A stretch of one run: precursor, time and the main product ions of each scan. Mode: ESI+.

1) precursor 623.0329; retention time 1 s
#m/z	RA
623.0302	86
559.0248	16
558.0134	14
542.0187	15
540.0044	100
538.0092	15
477.9929	31
477.0091	16
455.9826	17
415.9666	15
413.9744	14
409.9006	15
391.9796	21
365.1831	15
341.9927	15
332.9366	14
289.9447	20
256.9367	16

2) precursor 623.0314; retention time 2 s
#m/z	RA
623.0325	100
541.0006	23
540.0065	88
477.9932	36
475.9857	26
457.9847	17
455.9909	22
415.9800	26
413.9785	23
373.9643	24
351.9559	17
311.9930	18
271.9927	16
271.0166	16
227.9899	15
225.9924	17
208.9609	16
127.9868	24

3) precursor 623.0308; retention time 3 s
#m/z	RA
623.0363	100
559.7000	19
558.0160	36
541.0076	13
540.0062	68
478.9992	12
477.9911	35
456.0020	30
415.9729	19
413.9696	24
393.9691	47
373.9670	15
351.9627	18
332.9366	13
329.9603	19
292.9296	18
287.9517	26
225.9297	17

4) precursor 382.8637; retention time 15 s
#m/z	RA
320.8119	25
284.8779	5
266.8755	18
236.8710	8
220.8963	15
218.8608	19
202.8846	28
196.8769	65
186.9115	12
180.9045	14
164.9289	100
142.9480	11

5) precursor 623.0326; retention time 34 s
#m/z	RA
623.0305	90
602.0250	17
558.0162	32
541.0040	23
540.0071	100
477.9845	42
455.9848	31
418.7737	15
415.9757	15
393.9622	19
350.9528	14
334.9527	13
331.1473	14
304.9339	14
289.9421	28
247.9249	15
182.9037	16
125.9887	16

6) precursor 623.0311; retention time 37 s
#m/z	RA
623.0334	65
602.0295	22
558.0148	49
541.0005	14
540.0041	100
523.7375	13
494.0063	14
477.9871	49
475.9901	34
455.9906	43
416.9571	24
415.9650	13
411.9754	18
393.9708	14
331.9500	19
289.9424	21
148.9612	14
125.9909	14

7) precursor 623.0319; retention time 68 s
#m/z	RA
623.0318	100
558.0141	72
541.0095	17
540.0049	52
518.3157	18
501.1855	17
477.9907	26
455.9889	51
417.9890	17
413.9886	27
292.9297	17
289.9448	16
274.9283	25
225.9268	16
215.8063	16
181.9774	15
157.0452	17
74.9810	15

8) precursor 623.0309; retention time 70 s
#m/z	RA
623.0286	100
559.1876	14
558.9993	14
541.0065	35
540.0058	91
477.9850	20
475.9966	31
457.9805	17
413.9753	18
398.6735	15
371.9721	17
351.9587	16
348.8903	13
312.9981	18
269.9347	23
267.9429	17
168.0066	14
135.0034	17

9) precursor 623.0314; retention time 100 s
#m/z	RA
623.0342	100
558.0123	48
541.0028	22
540.0079	67
478.9889	18
477.9878	50
455.9858	22
413.9732	24
396.9683	19
393.9666	22
352.9414	27
329.9905	18
292.9634	16
252.9295	15
248.9790	16
207.9535	17
146.0015	19
144.0004	17

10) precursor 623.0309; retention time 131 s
#m/z	RA
623.0339	92
560.1186	33
558.0167	43
544.1029	22
540.0063	100
477.9901	49
475.9901	71
455.9877	58
413.9927	25
396.9487	27
395.9684	45
373.9619	30
331.9942	26
289.9482	22
268.1022	24
267.9395	22
223.0615	22
168.0168	21

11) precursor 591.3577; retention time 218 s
#m/z	RA
420.0197	15
373.0970	25
372.0992	100
321.0218	12
294.1229	35
286.1078	13
283.2202	13
244.1383	14
240.0762	15
237.1020	14
214.0753	19
213.0624	25
195.1131	15
182.0249	17
177.1166	16
141.0686	15
133.0854	12
84.0842	13

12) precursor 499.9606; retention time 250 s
#m/z	RA
481.2571	17
437.2372	16
331.1775	12
327.1944	9
287.1529	20
283.1683	12
222.1364	13
219.1145	11
195.1221	12
177.1117	35
173.0786	20
155.0711	14
145.0713	10
133.0855	100
131.0675	14
111.0470	9
102.0693	20
89.0606	28

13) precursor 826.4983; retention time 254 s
#m/z	RA
826.4924	17
564.3658	19
463.2544	20
437.2372	15
375.2035	23
327.2032	15
305.1582	18
287.1462	16
283.1736	24
243.1250	14
222.1350	17
199.0950	20
195.1210	14
177.1114	39
135.0071	14
133.1083	15
133.0847	100
89.0596	53

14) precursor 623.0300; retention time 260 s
#m/z	RA
623.0278	90
620.2319	21
569.3123	24
558.0192	19
541.0022	19
540.0081	100
525.2877	26
477.9959	39
415.9717	21
393.9746	41
351.9524	23
331.9544	19
316.8541	22
240.1327	19
177.1071	29
151.0967	19
133.0843	33
89.0598	18

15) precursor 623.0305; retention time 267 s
#m/z	RA
623.0317	100
621.1183	23
558.0135	36
541.0058	33
540.0679	22
540.0052	93
477.9883	76
475.9981	38
468.3827	19
458.9745	22
311.9373	21
310.9971	25
310.9481	20
250.9091	20
129.1094	23
126.9255	21
125.9956	19
89.0590	24

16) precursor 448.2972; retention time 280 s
#m/z	RA
446.1697	49
367.2297	46
366.1791	51
334.8656	61
328.1015	58
327.2164	60
314.7803	58
311.1863	67
302.8827	53
285.0194	76
266.0688	47
216.8853	54
212.1745	47
197.0723	44
186.1820	54
165.1001	100
128.1647	52
107.0860	61

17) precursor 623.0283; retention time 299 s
#m/z	RA
623.0281	69
540.0057	100
477.9857	28
475.9893	21
455.9884	30
393.9609	30
391.9784	29
381.2070	27
351.9588	26
332.9368	21
287.9521	22
245.9430	24
228.9734	21
206.9745	20
193.1103	20
169.0209	21
159.0680	23
67.9045	22

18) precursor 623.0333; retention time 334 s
#m/z	RA
623.0349	90
621.4049	43
558.0129	69
540.0014	100
514.8413	28
478.9944	48
477.9836	57
455.9893	34
415.9765	44
406.7231	27
393.9998	31
327.9717	32
297.8458	29
291.9370	32
287.9598	33
178.1125	29
167.0340	35
140.9327	38

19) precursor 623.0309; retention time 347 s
#m/z	RA
623.0283	75
558.0245	23
540.0054	100
499.0030	21
477.9929	28
475.9867	21
455.9886	18
431.8674	20
393.9729	30
329.9680	19
306.6826	20
282.2788	19
266.9839	20
210.9774	21
197.0499	18
176.0757	19
169.1319	19
164.9210	18

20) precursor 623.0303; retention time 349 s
#m/z	RA
623.0273	100
602.5229	26
558.0106	29
541.0038	32
540.0073	54
491.2228	21
475.9977	27
453.1888	47
415.9689	21
393.9725	20
373.9669	21
308.9915	24
249.1581	23
248.9197	21
167.9989	24
133.0648	20
128.9896	22
110.0665	22

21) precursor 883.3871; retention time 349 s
#m/z	RA
676.9322	6
591.3574	4
472.9407	4
455.1948	14
454.1905	39
454.0443	4
453.2753	5
453.1868	100
409.3494	5
320.7652	6
304.1397	5
297.1358	5
263.1231	4
218.9834	5
191.0688	5
130.0642	5
126.0535	5
86.0957	5

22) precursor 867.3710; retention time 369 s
#m/z	RA
455.1676	15
454.1707	28
453.1673	100
438.1953	5
437.1913	8

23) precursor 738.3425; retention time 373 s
#m/z	RA
565.0130	8
503.2528	9
497.2197	9
490.1705	8
472.8154	8
438.2443	11
438.1954	50
437.1936	100
395.8923	9
340.1536	10
334.1494	9
324.1405	12
309.1104	9
289.2027	11
170.8295	9
155.0277	8
135.0834	10
84.0787	11

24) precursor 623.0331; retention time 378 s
#m/z	RA
623.0263	82
620.7711	27
558.0239	41
541.0024	35
539.9981	100
478.9861	26
475.9959	67
475.6941	25
455.0349	25
413.9731	25
393.9729	32
329.9656	26
291.9371	25
249.9023	25
211.9978	37
125.9879	26
121.0185	31
100.9957	44

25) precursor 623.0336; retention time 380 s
#m/z	RA
623.0319	84
621.4304	32
605.0387	34
558.0700	32
558.0071	50
541.0110	47
540.0032	100
478.9602	31
477.9890	38
475.9961	35
411.9893	33
401.1862	29
357.1445	36
311.1373	32
264.0237	48
234.8820	34
222.8955	40
140.0070	34

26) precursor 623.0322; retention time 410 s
#m/z	RA
623.0359	100
620.3606	46
558.0075	33
547.0334	32
541.0027	67
540.0026	84
477.9882	49
455.9825	60
393.9645	39
386.1953	32
374.9611	32
335.0114	44
306.1887	31
289.9775	31
269.9994	31
235.9403	39
210.9602	36
133.1039	37

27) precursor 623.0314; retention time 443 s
#m/z	RA
623.0364	100
559.0239	22
540.0074	83
497.0208	18
493.9102	18
457.9768	22
413.9747	39
351.9890	20
329.9878	34
308.9919	27
301.1419	19
289.9405	34
273.1386	21
269.9351	29
248.9200	18
228.9369	19
132.9870	20
129.1072	31

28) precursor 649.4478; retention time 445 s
#m/z	RA
649.4443	100
490.8667	13
444.9409	19
387.1884	17
385.1766	13
353.2150	13
351.2787	15
333.2421	17
310.7590	15
304.8651	16
284.8990	14
264.2694	14
253.1498	19
247.0107	18
242.2724	15
219.2074	20
200.1316	16
133.0892	15

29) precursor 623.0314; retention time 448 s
#m/z	RA
623.0289	93
621.3954	31
620.4390	39
558.0107	52
540.0021	100
494.0153	27
477.9866	66
413.2596	31
411.9917	41
385.1719	29
351.9489	33
329.9655	28
306.9436	30
283.8157	28
264.2656	28
257.1501	32
227.9630	28
120.9878	31

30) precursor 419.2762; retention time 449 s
#m/z	RA
419.2753	100
381.3001	8
345.1467	12
337.2524	8
330.8364	9
327.2630	12
321.1391	10
300.9311	15
294.1353	9
293.1475	16
292.0696	5
267.0521	10
253.0577	9
207.1004	9
184.0697	12
149.0268	13
124.9987	18
117.0670	12

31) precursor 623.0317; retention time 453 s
#m/z	RA
623.0259	99
558.0077	54
540.0063	84
478.0024	100
475.9988	42
449.8182	48
371.9652	43
351.0479	42
345.2396	41
331.9529	46
309.3520	36
305.2437	36
292.9280	50
290.9128	37
274.9256	38
254.9178	65
186.9129	40
184.0754	49

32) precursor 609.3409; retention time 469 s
#m/z	RA
609.3391	100
607.3934	9
535.0493	13
468.4562	13
435.1086	10
392.9005	10
380.9204	10
310.1741	10
281.2102	10
264.1757	12
261.9414	12
246.9857	11
239.9882	11
239.0683	10
208.1089	16
195.1101	10
178.1315	11
155.1035	10

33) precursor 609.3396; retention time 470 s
#m/z	RA
609.3400	100
607.3148	6
574.8561	6
509.2868	5
506.7241	6
473.0233	5
397.3733	5
388.2607	5
341.3097	6
314.2201	5
301.9703	5
271.0204	8
265.1620	6
240.1513	5
195.1378	5
177.1220	7
132.1036	9
109.0970	6

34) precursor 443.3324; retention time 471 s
#m/z	RA
443.3351	100
366.8264	9
354.8381	13
340.3289	16
333.2020	10
284.2632	18
274.2271	9
257.1091	7
256.2365	9
253.8524	9
216.1338	8
184.9366	12
166.0927	8
149.0149	8
145.1049	11
119.0867	11
108.1047	10
103.0962	11

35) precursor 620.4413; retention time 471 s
#m/z	RA
620.4377	100
618.8418	24
573.3507	23
567.2933	27
558.0090	23
540.0063	63
477.9818	40
476.9831	25
475.9972	23
413.9678	25
380.4122	24
360.2922	27
283.2605	23
200.8859	22
173.1236	23
166.1568	24
125.9912	22
107.0490	22

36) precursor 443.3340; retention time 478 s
#m/z	RA
443.3315	100
421.1082	12
385.2582	12
385.1851	10
340.1500	7
319.2683	7
312.9492	10
301.1141	14
283.2585	9
260.7329	12
203.1801	16
189.1366	12
179.0664	7
164.9367	10
151.1480	8
142.9483	10
113.0247	8
85.0622	10

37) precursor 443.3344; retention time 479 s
#m/z	RA
443.3344	100
441.4173	5
410.7950	6
399.2379	5
368.9196	5
353.0954	6
341.1959	5
326.2322	5
322.0878	5
281.0435	9
255.0574	4
253.8207	5
246.1366	6
202.1332	4
121.0996	6
121.0646	6
95.0838	6
77.0313	6

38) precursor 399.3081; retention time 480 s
#m/z	RA
399.3080	100
397.6508	9
343.2296	10
341.1703	8
341.1006	6
269.0704	7
264.2694	7
263.8947	9
240.0682	8
215.1764	11
164.9394	8
164.9190	8
132.0945	12
109.0658	8
107.9622	9

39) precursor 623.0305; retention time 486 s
#m/z	RA
623.0380	48
620.3949	25
573.9643	17
553.3743	16
541.0053	19
540.0330	25
540.0029	100
475.9876	25
457.2724	20
414.2384	18
413.9810	18
394.9554	18
393.9635	32
356.1158	17
319.0019	18
230.9230	16
164.9320	21
135.0325	17

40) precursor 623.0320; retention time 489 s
#m/z	RA
623.0363	86
562.6295	39
558.0014	35
540.0610	33
540.0060	100
509.2237	32
478.0002	32
454.2213	33
397.6623	33
373.9620	39
333.9352	32
319.2185	32
289.9470	33
289.0034	34
231.2403	35
226.9679	35
199.1315	32
128.0027	47

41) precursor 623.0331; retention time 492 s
#m/z	RA
579.2104	30
558.0245	36
543.0007	22
540.0593	23
540.0048	100
477.9928	43
476.9906	23
455.9856	24
413.9845	27
322.6623	26
311.2496	22
248.8008	23
246.9230	22
245.2267	27
244.9186	25
189.0164	29
186.9071	22
176.0706	29

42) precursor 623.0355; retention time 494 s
#m/z	RA
623.0352	100
558.0234	54
540.0055	56
516.3408	37
498.9371	42
477.9872	46
475.9766	36
455.9941	56
411.0852	38
408.3371	36
383.1623	38
351.9646	37
340.3593	48
309.2400	41
261.1442	40
188.0340	49
134.9981	39
131.1731	38

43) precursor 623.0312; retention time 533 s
#m/z	RA
623.0289	100
621.4058	44
618.9998	40
560.4723	45
559.1319	50
558.0607	44
558.0171	56
540.0073	55
475.9953	54
455.9815	71
413.9793	46
393.9809	44
383.9796	41
354.2915	44
351.9755	47
291.9951	47
264.9936	46
151.8478	41

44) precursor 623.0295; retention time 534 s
#m/z	RA
623.0339	100
540.0118	37
455.9879	49
413.9719	42
393.9758	38
349.2474	30
338.4001	43
335.9472	32
311.9533	43
289.9540	32
288.9394	30
243.9491	34
227.8794	34
226.2529	30
203.0669	33
186.1199	43
184.8961	33
131.0319	30

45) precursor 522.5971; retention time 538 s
#m/z	RA
522.5969	100
520.6033	9
520.5415	7
520.2784	10
519.3585	6
519.3240	9
357.1827	8
301.2078	10
271.3219	10
270.3123	14
270.2784	6
256.2718	10
225.0587	6
212.0997	7
207.0351	8
184.0755	8
177.1275	7
162.9416	9

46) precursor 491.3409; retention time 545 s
#m/z	RA
419.2552	28
418.2499	53
396.1969	16
364.1773	20
363.1874	53
362.1882	100
339.7431	16
306.1263	17
277.1908	21
251.0759	17
251.0475	17
250.0602	18
242.2797	21
231.2191	18
213.1079	17
181.0856	18
149.1409	23
133.0946	22

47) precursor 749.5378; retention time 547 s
#m/z	RA
749.5377	100
579.5356	14
565.3961	11
467.5554	14
462.2167	10
417.0471	10
380.2919	11
335.0441	11
280.8367	13
238.1101	10
184.1696	11
184.0725	10
172.0632	11
142.0253	14
141.1595	11
140.0752	13
133.0845	12
120.9683	14

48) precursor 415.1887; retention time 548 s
#m/z	RA
415.1932	18
396.4072	11
362.3668	14
300.1735	11
289.0781	11
264.2654	27
211.1337	11
204.0837	12
184.0713	54
173.1173	12
172.1154	31
166.0595	22
121.0296	10
118.0478	14
116.0518	100
109.0804	12
97.0654	13
82.0623	10

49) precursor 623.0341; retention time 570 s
#m/z	RA
623.0336	100
621.4094	70
619.3708	33
589.5560	32
558.0236	41
540.0046	56
477.9874	53
395.9636	36
393.9703	44
365.1871	33
355.3736	32
331.9439	38
321.0004	43
286.8380	36
283.2804	31
250.9153	31
173.0947	34
137.0963	36

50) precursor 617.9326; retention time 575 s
#m/z	RA
615.5735	85
601.4599	41
456.6904	40
438.7522	51
358.7692	46
295.6887	54
265.1698	45
221.1362	72
210.1122	100
189.1093	51
188.1238	46
188.0992	55
177.1298	43
166.0926	77
164.8780	43
117.0972	47
102.0774	46
101.0665	60

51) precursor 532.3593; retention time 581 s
#m/z	RA
532.3644	100
530.5297	17
529.4124	31
526.2808	15
475.4091	21
424.2968	21
375.2082	19
363.1721	18
262.8304	16
232.1364	20
221.1374	27
210.1126	17
188.1009	16
177.1151	15
154.1297	15
146.0957	17
133.0841	29
89.0611	29

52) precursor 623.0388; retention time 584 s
#m/z	RA
623.0330	100
621.4396	19
541.0034	24
540.0104	39
517.6290	21
493.3980	23
476.0080	26
456.9925	19
455.9889	24
416.1630	23
411.0087	17
340.3630	18
311.2884	18
299.1961	19
290.9331	16
288.2607	16
202.0965	21
157.1177	16

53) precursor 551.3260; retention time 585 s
#m/z	RA
551.3271	100
549.4819	6
549.3157	6
508.5414	9
464.2949	8
421.1819	7
409.4545	7
327.2006	8
325.0377	8
312.2992	8
298.3453	7
263.1266	6
261.1120	7
258.2898	6
196.2000	6
195.1018	7
146.0283	7
133.0901	9

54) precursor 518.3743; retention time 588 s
#m/z	RA
515.3496	18
515.3205	14
459.2767	10
418.2568	29
417.2531	39
411.1815	11
363.1970	18
362.1945	24
361.1930	100
317.9873	10
306.1314	10
305.1703	10
305.1278	44
291.0752	12
236.8571	11
140.1175	10
138.1269	10
124.0839	10

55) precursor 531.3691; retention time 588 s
#m/z	RA
485.3371	6
474.3224	6
473.3215	20
418.2591	10
417.2554	37
414.2951	6
362.1962	13
361.1905	100
346.2815	7
317.6577	6
306.1324	13
305.1253	24
289.1352	6
286.8177	6
277.2240	6
249.0703	9
159.0746	6
133.0877	6

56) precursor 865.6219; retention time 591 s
#m/z	RA
865.6197	100
863.6091	14
816.5628	12
613.4247	12
580.9391	11
470.9160	12
448.3100	11
359.0256	11
341.3502	13
336.1368	12
325.2672	13
311.2568	12
308.1713	10
284.8151	13
222.1396	13
189.0767	11
184.0753	12
176.0997	11

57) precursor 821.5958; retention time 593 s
#m/z	RA
821.5945	100
817.6415	7
801.7205	6
677.6219	6
670.4536	6
624.9946	6
469.3520	6
460.2922	6
459.2522	6
368.3743	7
310.8364	6
273.0960	7
186.0806	8
184.0728	17
164.0091	6
140.0331	6
133.0880	11
117.0909	7

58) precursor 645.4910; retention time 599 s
#m/z	RA
645.4934	100
597.8734	5
586.5779	5
507.4403	7
427.1349	6
418.9782	5
390.9920	6
385.4461	5
355.1793	5
306.2622	5
264.2631	6
184.8855	5
176.1051	6
162.0521	5
161.0844	5
157.1228	5
134.0828	6
111.1183	8

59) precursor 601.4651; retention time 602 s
#m/z	RA
601.4648	100
598.7681	5
473.3033	7
457.3498	3
425.3169	3
331.2169	4
316.9749	3
286.3068	5
259.1597	3
247.7330	4
233.1703	4
191.1242	5
183.1381	4
89.0592	5
87.0447	4
81.0696	5
80.9479	4
55.8979	5

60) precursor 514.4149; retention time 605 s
#m/z	RA
514.4171	100
512.5629	11
512.5056	11
458.2982	10
453.3117	12
386.2309	12
358.1525	11
337.9763	10
305.1534	11
290.8011	10
288.3149	11
286.3101	11
257.9802	12
255.2766	10
252.9666	13
249.0582	10
211.1107	10
103.0559	11

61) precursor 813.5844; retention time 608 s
#m/z	RA
811.6233	15
810.5948	15
331.2296	25
292.2160	14
291.2130	31
287.1917	16
271.2234	19
244.1640	27
234.1776	16
233.1748	35
215.1454	59
186.1258	24
184.0721	100
182.8690	14
175.1348	18
117.0923	39
99.0752	14
88.0433	16

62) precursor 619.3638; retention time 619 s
#m/z	RA
619.3680	100
558.0157	38
513.3626	33
495.2883	34
481.4336	29
468.8810	29
454.3223	30
415.9672	29
406.2219	28
368.0106	29
291.9300	29
290.9798	28
248.9696	28
218.0810	29
204.9773	30
184.9686	29
157.1248	33
111.1158	31

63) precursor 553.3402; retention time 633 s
#m/z	RA
553.3337	7
551.6308	31
551.5153	7
551.3705	9
550.6276	37
498.2820	37
497.3579	7
497.2801	100
496.8611	7
465.5177	8
442.2231	7
441.2190	19
385.1881	8
325.1380	7
282.3105	9
254.2860	11
226.2516	8
184.8879	7

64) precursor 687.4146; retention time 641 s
#m/z	RA
687.4135	100
685.4426	11
683.5581	6
592.3779	6
504.2878	6
481.2467	6
423.2074	6
380.7841	6
357.1519	7
320.8543	6
313.1953	6
298.9998	6
264.0526	8
242.2846	6
177.1113	6
165.1588	6
157.1225	6
102.0673	9

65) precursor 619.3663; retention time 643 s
#m/z	RA
619.3688	100
617.5863	47
616.6727	51
616.5740	35
561.5246	35
560.5339	48
559.5179	79
558.0215	51
540.0153	70
507.0234	34
364.2952	40
298.0143	35
279.9248	41
260.9481	37
248.9762	34
243.8528	45
226.0795	42
127.1160	43

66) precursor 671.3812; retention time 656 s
#m/z	RA
671.3835	100
669.4837	11
567.3345	13
553.5045	11
535.0754	11
500.8513	11
445.1200	12
440.9109	11
432.0693	12
340.0468	12
319.3068	14
283.2580	11
258.8197	12
254.8726	12
228.0379	11
208.8976	11
164.0110	15
87.0499	14

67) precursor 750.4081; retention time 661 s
#m/z	RA
747.4949	10
746.8386	9
712.3807	9
711.3838	46
710.3896	36
709.3810	100
693.3405	12
647.4338	9
520.9236	10
428.2705	9
283.2615	9
226.9448	9
178.1373	10
139.0683	10
117.0910	9
115.9646	10
102.0718	10
87.0423	11

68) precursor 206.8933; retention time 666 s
#m/z	RA
188.0418	11
178.1497	16
167.0957	13
166.0990	11
162.0947	13
150.0658	100
149.0898	7
148.0853	24
135.1055	15
124.0872	13
110.8646	6
108.0797	16
108.0611	15
108.0466	15
95.0584	9
83.0628	14
60.0673	9

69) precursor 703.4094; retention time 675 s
#m/z	RA
703.4139	32
701.5616	20
701.4341	18
700.4018	15
672.3864	31
671.3864	100
647.9012	14
645.3698	27
643.3989	13
630.3579	17
551.3156	16
484.2243	19
453.2397	16
285.8326	14
277.0722	15
218.9152	19
177.1248	19
117.0995	17

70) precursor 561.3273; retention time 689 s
#m/z	RA
561.3272	54
559.5217	100
559.3854	52
558.3694	10
515.3099	12
469.3182	12
310.3038	13
295.3002	9
282.2813	12
255.8778	9
242.2451	13
204.9897	11
190.9734	11
186.9077	10
177.0511	20
170.9652	10
91.0305	11
81.0447	10

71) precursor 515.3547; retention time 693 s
#m/z	RA
515.3558	100
487.3228	11
470.3204	12
469.3077	15
456.5118	12
455.1664	13
408.7816	13
336.8036	12
318.8031	11
283.2626	19
274.2762	16
269.2690	13
212.9541	17
198.8651	12
137.0590	11
102.0934	15
90.9865	11
87.0445	11

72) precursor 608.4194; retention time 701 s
#m/z	RA
608.4182	100
573.5372	9
506.5594	9
475.2792	10
432.8854	10
389.3000	8
382.8671	8
316.2429	11
299.3169	9
284.7987	10
284.2988	9
227.1931	9
200.1741	8
176.0709	10
172.9539	10
135.0006	9
107.9664	10
69.0000	9

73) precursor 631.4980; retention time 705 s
#m/z	RA
629.6168	13
588.4470	21
587.4424	33
586.4356	69
531.3741	39
530.3759	56
529.1347	13
475.3191	45
474.3155	100
447.2924	13
436.9810	11
419.2468	22
418.2503	31
362.1847	11
324.2061	11
309.1984	13
275.0147	12
176.0629	13

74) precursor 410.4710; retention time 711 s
#m/z	RA
410.4729	100
380.1335	9
349.2031	12
318.2219	11
307.1952	11
284.2955	9
279.0943	11
242.2509	15
224.0786	10
192.0872	9
186.2177	14
186.1878	22
184.1669	11
183.9433	12
158.9972	12
140.9001	9
88.0789	18
80.9461	10

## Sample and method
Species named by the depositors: Homo sapiens
Mass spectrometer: maXis
Study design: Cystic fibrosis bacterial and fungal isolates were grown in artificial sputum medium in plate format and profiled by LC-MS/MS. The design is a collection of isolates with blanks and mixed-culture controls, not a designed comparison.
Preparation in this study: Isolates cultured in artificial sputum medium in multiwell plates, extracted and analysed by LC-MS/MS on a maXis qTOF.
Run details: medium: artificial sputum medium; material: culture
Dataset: CF Strains ASM Media
